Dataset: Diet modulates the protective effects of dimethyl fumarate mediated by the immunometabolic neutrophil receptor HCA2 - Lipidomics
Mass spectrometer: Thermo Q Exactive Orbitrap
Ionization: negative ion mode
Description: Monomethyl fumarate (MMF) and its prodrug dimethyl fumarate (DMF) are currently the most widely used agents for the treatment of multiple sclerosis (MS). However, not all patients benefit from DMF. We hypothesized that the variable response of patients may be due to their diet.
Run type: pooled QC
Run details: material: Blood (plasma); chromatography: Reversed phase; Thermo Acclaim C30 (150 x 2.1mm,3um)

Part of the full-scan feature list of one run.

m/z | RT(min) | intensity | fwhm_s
874.869 | 14.44 | 4.4e4 | 45
928.842 | 14.44 | 4.4e4 | 38
702.550 | 14.44 | 3.8e4 | 14
466.941 | 14.44 | 3.8e4 | 90
1120.536 | 14.44 | 3.5e4 | 12
742.581 | 14.44 | 3.4e4 | 12
630.890 | 14.44 | 3.2e4 | 51
592.888 | 14.44 | 3.0e4 | 81
698.878 | 14.44 | 3.0e4 | 81
665.369 | 14.47 | 1.2e5 | 12
675.398 | 14.47 | 6.6e4 | 12
655.340 | 14.47 | 5.5e4 | 10
311.203 | 14.47 | 5.0e4 | 24
850.825 | 14.47 | 3.6e4 | 51
315.043 | 14.47 | 3.3e4 | 98
814.647 | 14.53 | 1.4e5 | 16
754.580 | 14.53 | 1.1e5 | 13
792.617 | 14.53 | 1.1e5 | 28
768.640 | 14.53 | 8.9e4 | 14
1319.577 | 14.53 | 3.2e4 | 18
1387.566 | 14.53 | 3.0e4 | 18
846.673 | 14.56 | 3.5e5 | 12
1482.912 | 14.56 | 3.1e5 | 12
800.667 | 14.56 | 2.7e5 | 11
766.544 | 14.56 | 2.2e5 | 11
984.713 | 14.56 | 2.1e5 | 11
911.654 | 14.56 | 2.1e5 | 20
783.642 | 14.56 | 1.2e5 | 18
1047.629 | 14.56 | 9.9e4 | 20
836.644 | 14.56 | 9.5e4 | 11
914.662 | 14.56 | 8.1e4 | 11
1115.616 | 14.56 | 7.0e4 | 20
1052.701 | 14.56 | 6.9e4 | 11
1183.604 | 14.56 | 6.4e4 | 18
1550.898 | 14.56 | 5.9e4 | 12
512.802 | 14.56 | 4.9e4 | 13
1251.591 | 14.56 | 4.8e4 | 20
498.787 | 14.56 | 4.5e4 | 13
1470.912 | 14.56 | 4.1e4 | 11
656.515 | 14.56 | 3.7e4 | 14
1188.673 | 14.56 | 3.6e4 | 11
774.419 | 14.56 | 3.5e4 | 9
1120.687 | 14.56 | 3.5e4 | 11
500.787 | 14.56 | 3.0e4 | 16
979.641 | 14.59 | 1.3e5 | 18
796.553 | 14.59 | 9.5e4 | 14
864.540 | 14.59 | 5.0e4 | 12
932.528 | 14.59 | 4.1e4 | 12
862.602 | 14.59 | 3.8e4 | 12
814.602 | 14.63 | 1.5e5 | 14
1076.548 | 14.63 | 9.9e4 | 12
1016.732 | 14.63 | 7.0e4 | 10
1000.516 | 14.63 | 3.2e4 | 16
734.832 | 14.63 | 3.2e4 | 84
872.584 | 14.65 | 2.7e5 | 14
940.572 | 14.65 | 1.6e5 | 12
1008.560 | 14.65 | 1.3e5 | 14
1144.536 | 14.65 | 6.9e4 | 12
1212.522 | 14.65 | 6.0e4 | 12
1280.507 | 14.65 | 4.7e4 | 10
1348.496 | 14.65 | 3.8e4 | 8
882.590 | 14.65 | 3.1e4 | 10
714.849 | 14.68 | 7.1e4 | 83
682.530 | 14.68 | 6.0e4 | 9
497.141 | 14.68 | 3.3e4 | 92
800.435 | 14.68 | 3.2e4 | 9
942.857 | 14.68 | 3.1e4 | 42
660.876 | 14.68 | 3.0e4 | 86
818.631 | 14.70 | 2.0e5 | 24
894.663 | 14.70 | 1.6e5 | 25
670.905 | 14.70 | 9.8e4 | 85
452.925 | 14.70 | 9.6e4 | 96
510.884 | 14.70 | 7.4e4 | 83
605.892 | 14.70 | 4.6e4 | 83
537.904 | 14.70 | 3.9e4 | 87
962.652 | 14.70 | 3.2e4 | 14
886.620 | 14.70 | 3.0e4 | 13
996.829 | 14.70 | 3.0e4 | 29
1050.530 | 14.73 | 1.2e5 | 8
1118.516 | 14.73 | 9.1e4 | 8
914.554 | 14.77 | 2.3e5 | 11
982.540 | 14.77 | 1.7e5 | 11
824.664 | 14.77 | 1.1e5 | 13
1391.547 | 14.77 | 1.1e5 | 27
1401.576 | 14.81 | 3.5e5 | 21
1211.631 | 14.81 | 2.3e5 | 19
1279.617 | 14.81 | 2.1e5 | 19
1078.627 | 14.81 | 2.1e5 | 19
1255.570 | 14.81 | 2.0e5 | 19
1469.564 | 14.81 | 2.0e5 | 25
2146.256 | 14.81 | 1.9e5 | 13
1146.613 | 14.81 | 1.6e5 | 21
1214.602 | 14.81 | 1.2e5 | 19
1323.559 | 14.81 | 1.2e5 | 21
1415.594 | 14.81 | 1.1e5 | 21
2001.256 | 14.81 | 1.1e5 | 13
1191.598 | 14.81 | 1.0e5 | 18
936.632 | 14.81 | 9.4e4 | 18
1483.589 | 14.81 | 9.2e4 | 23
704.562 | 14.81 | 7.9e4 | 12
1459.535 | 14.81 | 7.9e4 | 29
2068.244 | 14.81 | 7.8e4 | 15
1605.538 | 14.81 | 7.4e4 | 23
1551.570 | 14.81 | 7.1e4 | 19
1283.595 | 14.81 | 6.6e4 | 21
872.641 | 14.81 | 6.0e4 | 20
1411.529 | 14.81 | 5.5e4 | 17
1463.545 | 14.81 | 5.3e4 | 18
1138.581 | 14.81 | 5.0e4 | 17
1136.590 | 14.81 | 4.0e4 | 15
983.623 | 14.85 | 3.5e5 | 19
1051.610 | 14.85 | 3.5e5 | 19
2010.286 | 14.85 | 3.4e5 | 13
1119.597 | 14.85 | 2.9e5 | 18
1075.655 | 14.85 | 2.9e5 | 18
1007.667 | 14.85 | 2.9e5 | 18
874.667 | 14.85 | 2.8e5 | 18
1143.642 | 14.85 | 2.5e5 | 19
2078.276 | 14.85 | 2.1e5 | 15
942.654 | 14.85 | 2.0e5 | 18
742.540 | 14.85 | 1.9e5 | 13
1272.775 | 14.85 | 1.8e5 | 11
1238.277 | 14.85 | 1.7e5 | 11
293.176 | 14.85 | 1.6e5 | 18
2755.955 | 14.85 | 1.5e5 | 11
1055.623 | 14.85 | 1.5e5 | 16
1347.605 | 14.85 | 1.4e5 | 21
1713.108 | 14.85 | 1.3e5 | 9
960.706 | 14.85 | 1.3e5 | 11
1123.611 | 14.85 | 1.2e5 | 18
2214.243 | 14.85 | 1.2e5 | 13
1823.317 | 14.85 | 1.1e5 | 15
1932.268 | 14.85 | 1.1e5 | 11
901.704 | 14.85 | 1.1e5 | 13
2024.300 | 14.85 | 1.1e5 | 11
1956.312 | 14.85 | 8.8e4 | 11
798.600 | 14.85 | 8.6e4 | 11
2095.261 | 14.85 | 8.1e4 | 15
1797.299 | 14.85 | 7.3e4 | 13
2618.988 | 14.85 | 7.0e4 | 13
1864.285 | 14.85 | 6.8e4 | 13
2282.223 | 14.85 | 6.6e4 | 13
378.154 | 14.85 | 6.6e4 | 18
2028.273 | 14.85 | 6.6e4 | 11
1959.289 | 14.85 | 6.5e4 | 11
1070.593 | 14.85 | 6.3e4 | 13
1395.558 | 14.85 | 6.2e4 | 21
1327.567 | 14.85 | 6.2e4 | 23
1009.626 | 14.85 | 5.9e4 | 17
686.425 | 14.85 | 5.6e4 | 24
1145.595 | 14.85 | 4.0e4 | 18
1337.571 | 14.85 | 3.5e4 | 21
1618.879 | 14.90 | 3.8e5 | 15
1003.607 | 14.90 | 3.5e5 | 13
840.659 | 14.90 | 2.6e5 | 13
2295.567 | 14.90 | 2.5e5 | 11
1010.640 | 14.90 | 2.1e5 | 18
1170.292 | 14.90 | 1.9e5 | 11
1071.594 | 14.90 | 1.8e5 | 15
1187.584 | 14.90 | 1.8e5 | 25
1139.581 | 14.90 | 1.8e5 | 15
2364.562 | 14.90 | 1.6e5 | 11
1686.868 | 14.90 | 1.5e5 | 17
1204.788 | 14.90 | 1.4e5 | 11
987.633 | 14.90 | 1.3e5 | 13
1207.569 | 14.90 | 1.3e5 | 15
1017.622 | 14.90 | 1.2e5 | 17
798.565 | 14.90 | 1.1e5 | 15
1374.755 | 14.90 | 1.1e5 | 11
1306.265 | 14.90 | 1.0e5 | 11
1340.260 | 14.90 | 1.0e5 | 11
650.610 | 14.90 | 8.2e4 | 13
2137.232 | 14.90 | 8.1e4 | 15
1350.575 | 14.90 | 7.8e4 | 23
865.643 | 14.90 | 6.9e4 | 15
1259.583 | 14.90 | 6.8e4 | 21
1077.609 | 14.90 | 6.6e4 | 13
459.327 | 14.90 | 6.4e4 | 35
1002.606 | 14.90 | 6.4e4 | 24
1393.547 | 14.90 | 6.3e4 | 29
1153.598 | 14.90 | 5.2e4 | 13
1105.856 | 14.90 | 5.2e4 | 15
1221.584 | 14.90 | 5.0e4 | 13
806.609 | 14.95 | 2.4e5 | 16
664.590 | 14.95 | 2.1e5 | 12
618.584 | 14.95 | 1.7e5 | 12
1212.634 | 14.95 | 1.3e5 | 21
920.676 | 14.95 | 1.2e5 | 17
1275.552 | 14.95 | 1.1e5 | 15
1282.586 | 14.95 | 9.0e4 | 23
1343.543 | 14.95 | 8.5e4 | 15
1403.579 | 14.95 | 8.5e4 | 19
667.516 | 14.95 | 7.0e4 | 117
1606.539 | 14.95 | 5.0e4 | 27
1258.575 | 14.95 | 3.5e4 | 29
1537.552 | 14.99 | 1.4e5 | 21
800.619 | 14.99 | 8.2e4 | 27
1527.525 | 14.99 | 6.1e4 | 27
928.629 | 15.03 | 1.8e5 | 29
902.612 | 15.03 | 1.8e5 | 20
